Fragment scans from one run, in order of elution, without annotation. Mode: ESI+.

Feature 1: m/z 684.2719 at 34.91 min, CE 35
**above 70% of base peak** 342.7568 666.7618
**10-30%** 504.5177
**below 10%** 284.1440 485.1977 486.8490 503.6992 505.1233 667.9540

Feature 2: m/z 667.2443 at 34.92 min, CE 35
**above 70% of base peak** 493.4340 651.0976
**30-70%** 316.9288 435.2482 536.4680 607.4426 630.3510 636.5455
**10-30%** 359.7108

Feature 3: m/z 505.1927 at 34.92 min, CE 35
**above 70% of base peak** 487.2343
**30-70%** 313.3845 467.9003 469.1082
**10-30%** 222.1761 325.3260 334.3542 342.8577 404.8904 412.1171 431.2546 443.6843 458.7376 472.1360 486.1672

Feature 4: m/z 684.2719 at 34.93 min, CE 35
**above 70% of base peak** 668.0898
**30-70%** 342.7092 638.2466
**10-30%** 344.1045 667.2546 669.1163
**below 10%** 272.7587 284.1992 397.3303 399.8669 472.1283 485.2830 488.9172 506.2660 543.2593 563.0529 605.2127 650.0043

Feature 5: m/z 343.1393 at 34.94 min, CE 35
**above 70% of base peak** 139.0236 325.1824
**30-70%** 180.9364 324.3617
**10-30%** 150.9905 153.0622 162.9502 223.0980 297.2094 326.0861
**below 10%** 198.9842 205.0709 243.1842 272.3004 293.3088 301.9462 307.1046 333.3898

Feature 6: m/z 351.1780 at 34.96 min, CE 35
**above 70% of base peak** 266.0940
**10-30%** 248.1733
**below 10%** 333.3014

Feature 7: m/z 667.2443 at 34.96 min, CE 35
**above 70% of base peak** 651.2632
**30-70%** 431.2241
**10-30%** 205.1956 274.8296 351.3757 445.1641 449.1450 487.2636 493.1485 503.2509 540.4677 631.8733

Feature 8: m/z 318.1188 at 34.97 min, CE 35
**above 70% of base peak** 138.9729 300.6773
**10-30%** 299.7170
**below 10%** 180.0341 184.0841 272.1568 308.3672 309.1710

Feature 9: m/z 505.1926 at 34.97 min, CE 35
**above 70% of base peak** 243.8739 343.1785 461.8927 487.2973
**30-70%** 201.2471 205.1269 310.3242 358.2251 373.0663 380.7643 384.9805 424.2319 433.5206 445.5312 458.8636 486.4323 497.0206

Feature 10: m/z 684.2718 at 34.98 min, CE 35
**above 70% of base peak** 668.1121
**30-70%** 668.9643
**10-30%** 344.0289 344.8535 472.0547 501.5219 524.2984 638.3086 667.4821
**below 10%** 310.3354 324.9911 342.9429 442.2581 499.3428 505.1713 612.4506 642.0238 671.3567

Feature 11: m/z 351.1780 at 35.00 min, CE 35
**above 70% of base peak** 266.0872
**10-30%** 248.1553
**below 10%** 332.3343 333.3008

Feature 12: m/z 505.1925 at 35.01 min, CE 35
**above 70% of base peak** 415.4650 443.7302 487.3708
**30-70%** 238.2019 277.0647 307.1742 310.1153 311.0952 343.3222 373.4200 376.7120 379.2635 384.3054 391.3240 401.0327 417.0168 451.1976 468.0869

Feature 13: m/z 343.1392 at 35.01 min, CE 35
**above 70% of base peak** 138.9991
**30-70%** 180.8645 325.1214
**10-30%** 223.0951 297.2785 324.1699
**below 10%** 149.0672 150.9660 152.9680 205.2187 307.0821 315.1781 319.6541

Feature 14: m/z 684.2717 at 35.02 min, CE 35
**above 70% of base peak** 668.2122
**30-70%** 342.7641 543.2000 605.1869
**10-30%** 343.9147 505.7725 506.8938 524.2195 584.8286 638.0406 663.3474 669.0063
**below 10%** 310.0120 328.3240 442.9238 472.2768 597.8804 625.3200

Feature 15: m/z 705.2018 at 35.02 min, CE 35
**above 70% of base peak** 543.3334
**10-30%** 261.1025 423.1459 686.4758
**below 10%** 243.3056 509.3593 544.2125 557.2198 573.1943 681.3852 687.4371 691.5563

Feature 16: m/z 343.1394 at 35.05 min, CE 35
**above 70% of base peak** 139.0331 180.8351
**30-70%** 324.2536 325.2219
**10-30%** 150.9586 162.9344 223.1739 297.1661 333.7592
**below 10%** 205.0000 265.1149 282.1962 287.2097 307.1677 315.7916

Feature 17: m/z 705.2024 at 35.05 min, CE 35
**above 70% of base peak** 543.3342
**10-30%** 261.1696 381.1869 404.7880 687.4860
**below 10%** 389.1350 423.1065 481.7742 539.2640 541.1524 573.3753 642.6408 674.7825

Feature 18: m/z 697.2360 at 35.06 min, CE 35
**above 70% of base peak** 648.1186 650.3405 678.7017
**30-70%** 568.3266 679.5433 687.6044
**10-30%** 265.1789 322.3513 383.0198 402.3450 496.1038 511.3871 526.0003 555.2736 607.3679 650.9841 661.5154 668.1252

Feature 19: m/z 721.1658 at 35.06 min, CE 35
**above 70% of base peak** 559.2319
**10-30%** 379.0735 397.1065 541.1620 558.0583
**below 10%** 277.0810 396.0710 439.1536

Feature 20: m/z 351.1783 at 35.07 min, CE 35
**above 70% of base peak** 266.0890
**10-30%** 248.2308
**below 10%** 333.2835

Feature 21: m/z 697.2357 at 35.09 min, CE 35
**above 70% of base peak** 606.7713 657.3845 679.4467
**30-70%** 266.1776 435.2169 449.2631 510.0413 615.3425
**10-30%** 221.2272 279.0151 393.1989 534.8851 573.5057 576.2773

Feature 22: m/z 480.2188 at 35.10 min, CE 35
**above 70% of base peak** 351.1331
**10-30%** 164.0071 181.0052 310.1203 405.2355 462.3047
**below 10%** 171.0984 205.0833 333.1696 334.2448

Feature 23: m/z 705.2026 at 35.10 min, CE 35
**above 70% of base peak** 543.2996
**10-30%** 261.0410 687.3915
**below 10%** 279.2045 297.1789 363.3110 381.3137 419.2560 423.0881 441.3646 512.1326 573.3922 627.2745 653.1523 661.5704 668.2214 686.7846 690.2765

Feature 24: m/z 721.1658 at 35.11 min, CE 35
**above 70% of base peak** 559.1288
**10-30%** 277.0179 378.9617 397.1526 541.1939 558.0257
**below 10%** 396.0581 439.0627

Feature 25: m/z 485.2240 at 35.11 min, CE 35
**above 70% of base peak** 467.2879
**30-70%** 356.2658 466.2757
**10-30%** 270.7917 320.1294 323.0717 335.3255 339.0630 376.3099 391.4637 416.0522 440.4831 463.7669
**below 10%** 178.9704 226.9537 320.8271 413.3119

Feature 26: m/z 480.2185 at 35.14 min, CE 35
**above 70% of base peak** 351.1364
**30-70%** 181.0301 310.1410
**10-30%** 163.9359 405.3109 462.2397
**below 10%** 171.0638 205.1718 317.2920 333.1980 334.1761 461.3768

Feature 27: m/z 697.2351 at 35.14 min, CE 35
**above 70% of base peak** 678.2576 679.1253
**30-70%** 347.1671 357.1640 390.2502 450.8301 467.3266 527.3442 549.3421 559.3362 564.4078 578.3729 651.3299
**10-30%** 661.3607

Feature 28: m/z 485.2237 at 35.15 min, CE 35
**above 70% of base peak** 467.3221
**10-30%** 187.2151 320.8493 356.2416 466.4612
**below 10%** 163.0296 233.2869 242.2397 272.8499 277.1925 287.0757 309.1317 339.0455 409.3740 419.4772 421.0604 440.3693 468.5291

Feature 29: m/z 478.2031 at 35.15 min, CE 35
**above 70% of base peak** 349.1575 460.2483
**30-70%** 316.1104 331.2392
**10-30%** 310.1518
**below 10%** 179.0586 181.0534 308.0862 403.2213

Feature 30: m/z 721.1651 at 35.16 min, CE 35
**above 70% of base peak** 559.2456
**30-70%** 379.1552
**10-30%** 277.0093 397.1299 541.1568 558.1158
**below 10%** 313.0079 349.0516 396.1268 439.1962 703.2719

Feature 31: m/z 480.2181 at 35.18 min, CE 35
**above 70% of base peak** 351.3014
**30-70%** 180.9540 310.1597
**10-30%** 163.8826 350.7003 405.3129 462.3351
**below 10%** 171.0151 205.0237 333.2294

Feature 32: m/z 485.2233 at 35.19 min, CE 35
**above 70% of base peak** 467.2918
**30-70%** 146.8987 321.0357 339.1508 441.4594
**10-30%** 286.8361 308.9992 323.0322 324.3275 398.8662 399.7736 401.0202 420.3982 438.1571 457.1863 463.3499 471.3060 476.3793

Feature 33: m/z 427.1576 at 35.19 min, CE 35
**above 70% of base peak** 295.1212
**below 10%** 149.9849 282.1993

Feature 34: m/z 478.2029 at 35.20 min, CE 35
**above 70% of base peak** 349.2374 460.2798
**30-70%** 310.1820 316.2322
**10-30%** 179.0545 181.0266 308.1638 331.2564
**below 10%** 163.9639 230.0962 403.3167

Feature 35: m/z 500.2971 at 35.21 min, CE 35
**above 70% of base peak** 464.3547
**30-70%** 482.3648

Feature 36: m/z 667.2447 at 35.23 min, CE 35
**above 70% of base peak** 536.6371 638.5574 655.7634
**30-70%** 247.9438 248.9448 343.3414 418.9515 422.4048 476.2326 477.2117 544.4297 553.0139 586.2097 618.4476 624.4666 630.2672 649.0368 649.6494

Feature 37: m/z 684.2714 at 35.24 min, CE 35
**above 70% of base peak** 666.7454
**30-70%** 343.0345 504.4669
**10-30%** 342.3734 486.8853
**below 10%** 201.0133 341.2499 371.0403 486.0721 503.3573 505.1470 507.2764 508.5817 521.3870 556.7706 579.2520 602.4751 666.1301

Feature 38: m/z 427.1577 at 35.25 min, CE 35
**above 70% of base peak** 295.1381
**below 10%** 150.0495 282.2004

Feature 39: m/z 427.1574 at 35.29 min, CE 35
**above 70% of base peak** 295.1141
**below 10%** 150.0323 282.1910

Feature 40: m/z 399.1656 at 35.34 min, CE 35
**above 70% of base peak** 237.0735
**30-70%** 163.0275
**10-30%** 130.9678 200.9775 219.0857
**below 10%** 160.9893 204.9942 294.9384 381.2244

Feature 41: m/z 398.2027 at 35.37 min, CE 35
**above 70% of base peak** 294.9639
**30-70%** 380.3155
**10-30%** 200.8903 219.1016 258.7577 312.9362 354.1156 389.0319
**below 10%** 230.9239 294.2724 312.2531 335.8471 353.1067

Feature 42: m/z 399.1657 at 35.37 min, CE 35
**above 70% of base peak** 162.9568 237.1002
**10-30%** 130.9966 201.1064 219.1113
**below 10%** 148.0626 161.0620 205.0970 294.9950 380.3559 381.2624

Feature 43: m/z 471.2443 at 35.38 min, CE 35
**above 70% of base peak** 427.3810
**30-70%** 379.1869 453.4702
**10-30%** 452.8509 462.6983
**below 10%** 176.9694 223.0662 249.0509 305.0685 327.2945 338.9459 357.6586 369.4287 389.9389 409.3520 417.1935 423.6942 454.4708

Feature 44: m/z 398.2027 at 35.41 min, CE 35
**above 70% of base peak** 294.9461
**30-70%** 218.9891 258.8295 380.1525
**10-30%** 201.0632 312.8531
**below 10%** 150.1764 153.0931 183.1081 249.1751 380.8893 383.9181 389.0738

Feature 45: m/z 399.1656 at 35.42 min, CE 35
**above 70% of base peak** 237.0287
**30-70%** 163.0527
**10-30%** 130.9151 201.1151 219.0876 294.9785
**below 10%** 148.0232 161.0285 205.0153 380.1989 381.1907

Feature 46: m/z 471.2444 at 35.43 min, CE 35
**above 70% of base peak** 427.3506
**30-70%** 379.2010 453.2842
**below 10%** 201.0614 226.9636 238.2280 291.0942 309.1217 361.3605 409.4830 410.3708 417.4745 425.1148 430.3160 452.5425 454.2397 457.3372 462.3985

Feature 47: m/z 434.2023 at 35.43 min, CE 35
**above 70% of base peak** 374.8907 399.2472 416.2957
**30-70%** 255.0077 366.0841 398.3837
**10-30%** 237.1740 271.9414 307.0840 314.9381 374.1834 388.1838 404.3182
**below 10%** 219.1913 318.1549 335.9037 345.4033 417.2007

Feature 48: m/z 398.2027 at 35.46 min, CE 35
**above 70% of base peak** 294.9613
**30-70%** 219.0037 258.9261 380.2603
**10-30%** 201.0161 312.6865
**below 10%** 114.8828 153.0385 184.0521 230.7564 258.1682 338.4025 340.2100 362.2310 363.0088 381.0732 388.9980

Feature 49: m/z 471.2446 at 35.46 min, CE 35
**above 70% of base peak** 427.2789 453.4347
**30-70%** 379.1486
**10-30%** 357.3686 385.2913 441.4350
**below 10%** 158.9951 176.8616 291.1759 309.1750 319.9229 326.2478 330.1318 358.0685 410.0036 454.3887 455.3896 461.6779

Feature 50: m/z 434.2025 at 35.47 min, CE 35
**above 70% of base peak** 374.9424 399.1536 416.2022
**30-70%** 366.2083 398.1714
**10-30%** 237.1435 255.1297 272.1222 302.1018 314.8163 318.1673 344.4069 404.2017 416.9814
**below 10%** 246.9191 307.0782 415.1404 417.8678

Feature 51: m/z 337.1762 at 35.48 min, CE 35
**above 70% of base peak** 161.0413 177.0969 248.1158
**30-70%** 144.0246 277.1138 319.1400
**10-30%** 124.9249 143.0169 169.0822 186.9749 234.1638
**below 10%** 126.0720 127.0476 145.0272 320.2903

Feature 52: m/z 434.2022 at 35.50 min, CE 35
**above 70% of base peak** 374.9227 398.9473 416.2862
**30-70%** 315.0111 366.1342
**10-30%** 255.0109 272.1371 306.9834 398.1762 404.0419 415.4462
**below 10%** 163.0305 237.0124 271.2343 301.9268 306.0461 311.2875 318.2375

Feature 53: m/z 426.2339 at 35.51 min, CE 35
**above 70% of base peak** 294.9602 408.1006
**30-70%** 254.0947
**10-30%** 162.9163 255.0576 303.2134 345.0452 362.1736 376.3339 385.0609 390.2143 416.5074 417.2824
**below 10%** 235.2542 259.2260 345.8545 364.1095 388.6624

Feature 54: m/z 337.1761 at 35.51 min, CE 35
**above 70% of base peak** 161.1041 176.9811 248.1756
**30-70%** 143.9963 187.0437 277.1809 319.1351
**10-30%** 125.0085 145.0018 169.0642 234.1917
**below 10%** 126.0109 127.0106 143.0523 320.2149

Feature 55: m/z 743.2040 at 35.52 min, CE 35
**above 70% of base peak** 287.0427 449.2033
**30-70%** 581.2371
**10-30%** 419.1570 580.5790 724.5516
**below 10%** 329.2318 431.1088 473.4467 610.9901 694.1241 705.7772

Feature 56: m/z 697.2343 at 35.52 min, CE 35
**above 70% of base peak** 485.2726 503.0438 521.1926 679.2062
**30-70%** 297.0383 609.1135 661.1723
**10-30%** 286.1967 315.0649 339.1682 359.3319 371.2012 403.3872 444.1638 471.3033 552.3089 636.3545 678.1334

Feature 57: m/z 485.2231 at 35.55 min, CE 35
**above 70% of base peak** 467.3077
**30-70%** 309.1065 383.4287
**10-30%** 163.1085 191.1841 246.1939 269.0385 343.1411 356.3504 361.1566 395.2187 396.0815 435.9978 466.4979
**below 10%** 305.0342 352.9966

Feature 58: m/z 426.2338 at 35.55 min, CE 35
**above 70% of base peak** 408.2683
**30-70%** 295.0840
**10-30%** 284.9386 293.8359 296.2929 307.0199 310.2645 345.2512 376.6638 407.4004
**below 10%** 165.0194 202.1116 220.0201 234.8927 258.2350 303.2157 351.3600 353.1525

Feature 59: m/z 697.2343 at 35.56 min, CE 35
**above 70% of base peak** 503.3053 521.1763
**30-70%** 471.2449 498.5938 545.1199 662.3511 678.2141 679.2158 687.6304
**10-30%** 297.1676 315.1145 339.2188 558.7357 565.1828 589.3404 635.1180 652.8470 688.4468

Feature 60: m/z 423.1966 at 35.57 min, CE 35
**above 70% of base peak** 253.0349
**30-70%** 294.1483
**10-30%** 171.0526 405.2959
**below 10%** 124.0119 135.0304 153.0810 217.1258 276.1715 277.0913 404.4606

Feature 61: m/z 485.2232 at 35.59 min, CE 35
**above 70% of base peak** 467.3729
**30-70%** 147.1224 176.8884 338.9369 396.3814 466.3672
**10-30%** 286.1573 304.1343 304.8441 320.7335 335.1121 395.4331 401.1920 410.8590 425.1073 462.3241 475.8844
**below 10%** 419.9020

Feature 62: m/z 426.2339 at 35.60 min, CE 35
**above 70% of base peak** 408.2903
**30-70%** 255.1733 295.0280
**10-30%** 144.9933 190.1679 218.8816 233.1498 249.1106 253.1303 258.8146 296.0925 303.0866 344.3807 349.2776 357.0633 389.2689 393.1378 407.4259

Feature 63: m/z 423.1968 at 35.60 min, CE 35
**above 70% of base peak** 253.0973
**30-70%** 294.0944
**10-30%** 171.0836 405.2446
**below 10%** 123.9936 135.0681 153.0482 236.0797 276.1288 277.2008

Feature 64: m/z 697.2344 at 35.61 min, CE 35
**above 70% of base peak** 678.1502
**30-70%** 491.2075 503.2153 643.1467
**10-30%** 315.3453 326.3893 339.2135 378.0766 401.8134 430.4898 497.5152 516.6747 564.9761 576.1500 649.1249 653.0953 679.4748
**below 10%** 310.3593

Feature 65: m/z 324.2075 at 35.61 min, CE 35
**above 70% of base peak** 268.1433

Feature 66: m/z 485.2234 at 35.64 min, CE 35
**above 70% of base peak** 320.8991 338.8765
**30-70%** 305.3217 466.7728 467.4422
**10-30%** 322.3926 323.0724 338.1285 398.4886 413.7508 414.8197 424.1852 461.7584
**below 10%** 347.2910 351.3462 355.9667 437.1021 476.7527

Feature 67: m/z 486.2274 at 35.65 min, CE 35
**above 70% of base peak** 468.2361
**10-30%** 339.1167 393.2719
**below 10%** 152.1684 324.3340 357.1263 397.4718 450.3131 477.1740

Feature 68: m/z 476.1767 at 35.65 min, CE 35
**above 70% of base peak** 279.1572
**30-70%** 147.0003 165.0224 347.1805
**10-30%** 207.1175 261.0288 295.0300 296.9644 309.1049 329.0938 458.2764
**below 10%** 189.1402 210.0627 243.0755 312.1913 344.0680 412.0871 430.2055

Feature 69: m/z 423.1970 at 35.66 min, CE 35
**above 70% of base peak** 253.0829
**30-70%** 294.1909
**10-30%** 405.2961
**below 10%** 123.9736 134.9970 153.0667 171.1112 205.0391 217.1329 236.0353 276.2401 277.2135

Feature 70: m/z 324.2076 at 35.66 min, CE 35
**above 70% of base peak** 268.1203
**below 10%** 212.1422

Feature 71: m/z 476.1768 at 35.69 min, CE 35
**above 70% of base peak** 279.0913
**30-70%** 147.0344 165.0561 309.1730 326.7140
**10-30%** 150.1311 189.1042 206.9492 261.1473 296.9843 329.2906 347.2446 457.5400 458.2131
**below 10%** 295.1576 310.1361 312.1317 344.3274

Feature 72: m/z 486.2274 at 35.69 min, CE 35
**above 70% of base peak** 468.1455
**10-30%** 339.1560
**below 10%** 170.0129 293.2479 322.0185 340.2723 411.3398 423.2250 429.3149 450.3745

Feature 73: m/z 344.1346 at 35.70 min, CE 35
**above 70% of base peak** 164.9686
**30-70%** 146.9176
**10-30%** 180.0204 181.9223 309.1240
**below 10%** 280.1147 326.2277 327.2365

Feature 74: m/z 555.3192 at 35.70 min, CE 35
**above 70% of base peak** 305.2670
**30-70%** 537.4044
**10-30%** 234.1827
**below 10%** 176.9829

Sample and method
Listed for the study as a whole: Petroselinum crispum, blank sample
MS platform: LTQ-FT (Thermo Fisher Scientific)
This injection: tissue: root; organism: Petroselinum crispum; treatment: cultivation shelf grown, 34S labeled
Project: LC-MS analysis of parsley
